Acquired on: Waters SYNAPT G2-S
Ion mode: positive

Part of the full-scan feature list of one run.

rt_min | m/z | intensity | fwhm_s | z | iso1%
6.08 | 1101.125 | 8.2e4 | 16 | - | -
6.11 | 1040.232 | 1.9e5 | 14 | - | -
6.11 | 936.360 | 1.7e5 | 15 | - | -
6.11 | 936.310 | 1.6e5 | 13 | - | -
6.11 | 985.431 | 1.5e5 | 13 | 1 | 13
6.11 | 985.747 | 1.4e5 | 15 | - | -
6.11 | 891.773 | 1.4e5 | 9 | - | -
6.11 | 936.560 | 1.2e5 | 11 | - | -
6.11 | 891.867 | 1.2e5 | 13 | - | -
6.11 | 1170.323 | 1.1e5 | 12 | - | -
6.11 | 1040.064 | 1.1e5 | 14 | 3 | 155
6.11 | 1170.072 | 1.1e5 | 15 | - | -
6.11 | 1170.009 | 9.8e4 | 15 | - | -
6.11 | 891.677 | 9.5e4 | 13 | - | -
6.11 | 985.851 | 8.9e4 | 16 | - | -
6.11 | 1040.621 | 8.2e4 | 14 | 1 | 34
6.12 | 1101.548 | 1.7e5 | 3 | - | -
6.12 | 1101.607 | 1.2e5 | 4 | - | -
6.38 | 329.278 | 3.9e5 | 3 | - | -
6.41 | 240.231 | 2.1e5 | 4 | - | -
6.81 | 353.171 | 8.7e4 | 3 | 1 | 22
6.81 | 376.123 | 7.8e4 | 5 | 1 | 22
6.83 | 343.001 | 1.7e5 | 4 | - | -
6.83 | 397.197 | 1.3e5 | 7 | 1 | 24
6.83 | 623.074 | 1.0e5 | 3 | - | -
6.83 | 344.999 | 1.0e5 | 4 | - | -
6.85 | 327.006 | 6.9e5 | 4 | 1 | 13
6.85 | 441.223 | 1.6e5 | 6 | 1 | 26
6.87 | 529.275 | 6.0e5 | 3 | 1 | 30
6.87 | 485.249 | 4.4e5 | 4 | 1 | 28
6.87 | 545.248 | 2.1e5 | 4 | 1 | 31
6.87 | 501.221 | 1.1e5 | 4 | 1 | 30
6.88 | 661.353 | 2.2e6 | 4 | 1 | 35
6.88 | 617.327 | 2.1e6 | 4 | 1 | 34
6.88 | 573.301 | 1.2e6 | 4 | 1 | 31
6.88 | 677.327 | 1.0e6 | 4 | 1 | 35
6.88 | 633.301 | 9.4e5 | 4 | 1 | 34
6.88 | 589.274 | 5.1e5 | 4 | 1 | 32
6.88 | 656.398 | 4.2e5 | 4 | 1 | 38
6.88 | 339.163 | 3.7e5 | 3 | 2 | 37
6.88 | 612.372 | 3.7e5 | 4 | 1 | 35
6.88 | 595.345 | 3.1e5 | 4 | 1 | 33
6.88 | 317.150 | 2.8e5 | 4 | 2 | 37
6.88 | 568.346 | 1.9e5 | 4 | 1 | 34
6.88 | 551.317 | 1.7e5 | 4 | 1 | 35
6.88 | 295.137 | 1.2e5 | 4 | - | -
6.88 | 507.290 | 8.3e4 | 6 | - | -
6.90 | 749.405 | 2.1e6 | 4 | 1 | 39
6.90 | 705.379 | 1.9e6 | 4 | 1 | 37
6.90 | 793.431 | 1.8e6 | 4 | 1 | 42
6.90 | 837.458 | 1.3e6 | 5 | 1 | 45
6.90 | 765.379 | 1.0e6 | 4 | 1 | 39
6.90 | 721.353 | 9.0e5 | 5 | 1 | 38
6.90 | 809.406 | 9.0e5 | 4 | 1 | 43
6.90 | 853.432 | 6.8e5 | 7 | 1 | 45
6.90 | 383.189 | 6.2e5 | 4 | 2 | 40
6.90 | 405.202 | 6.0e5 | 4 | 2 | 43
6.90 | 727.424 | 5.5e5 | 4 | 1 | 41
6.90 | 427.215 | 5.2e5 | 4 | 2 | 46
6.90 | 361.176 | 4.9e5 | 4 | 2 | 40
6.90 | 683.398 | 4.8e5 | 4 | 1 | 39
6.90 | 771.450 | 4.5e5 | 4 | 1 | 46
6.90 | 744.450 | 4.3e5 | 4 | 1 | 41
6.90 | 788.476 | 3.9e5 | 4 | 1 | 44
6.90 | 449.228 | 3.9e5 | 4 | 2 | 50
6.90 | 700.424 | 3.9e5 | 5 | 1 | 38
6.90 | 639.371 | 3.5e5 | 3 | 1 | 38
6.90 | 832.502 | 3.1e5 | 5 | 1 | 45
6.90 | 815.476 | 3.0e5 | 4 | 1 | 46
6.90 | 876.528 | 2.0e5 | 6 | 1 | 50
6.90 | 859.502 | 1.7e5 | 4 | 1 | 51
6.90 | 903.528 | 8.6e4 | 4 | 1 | 56
6.92 | 881.484 | 8.1e5 | 6 | 1 | 46
6.92 | 925.510 | 5.2e5 | 6 | 1 | 51
6.92 | 897.458 | 4.5e5 | 6 | 1 | 47
6.92 | 969.536 | 3.5e5 | 6 | 1 | 53
6.92 | 941.484 | 3.2e5 | 6 | 1 | 51
6.92 | 471.241 | 2.9e5 | 5 | 2 | 52
6.92 | 493.254 | 2.4e5 | 5 | 2 | 54
6.92 | 496.262 | 2.3e5 | 6 | 2 | 52
6.92 | 985.510 | 2.3e5 | 6 | 1 | 54
6.92 | 474.249 | 2.3e5 | 7 | 2 | 50
6.92 | 1013.562 | 2.1e5 | 7 | 1 | 56
6.92 | 515.267 | 2.0e5 | 6 | 2 | 57
6.92 | 518.275 | 2.0e5 | 6 | 2 | 58
6.92 | 452.236 | 2.0e5 | 7 | 2 | 45
6.92 | 540.288 | 1.7e5 | 6 | 2 | 56
6.92 | 526.261 | 1.6e5 | 6 | 2 | 56
6.92 | 504.248 | 1.6e5 | 6 | 2 | 55
6.92 | 537.280 | 1.6e5 | 6 | 2 | 57
6.92 | 430.223 | 1.5e5 | 7 | 2 | 43
6.92 | 1029.537 | 1.5e5 | 7 | 1 | 56
6.92 | 548.274 | 1.4e5 | 6 | 2 | 56
6.92 | 920.554 | 1.4e5 | 5 | 1 | 51
6.92 | 1057.588 | 1.4e5 | 8 | 1 | 53
6.92 | 482.235 | 1.3e5 | 6 | 2 | 52
6.92 | 562.301 | 1.3e5 | 7 | 2 | 62
6.92 | 559.294 | 1.1e5 | 6 | 2 | 63
6.92 | 570.288 | 1.1e5 | 6 | 2 | 57
6.92 | 584.314 | 1.0e5 | 7 | 2 | 57
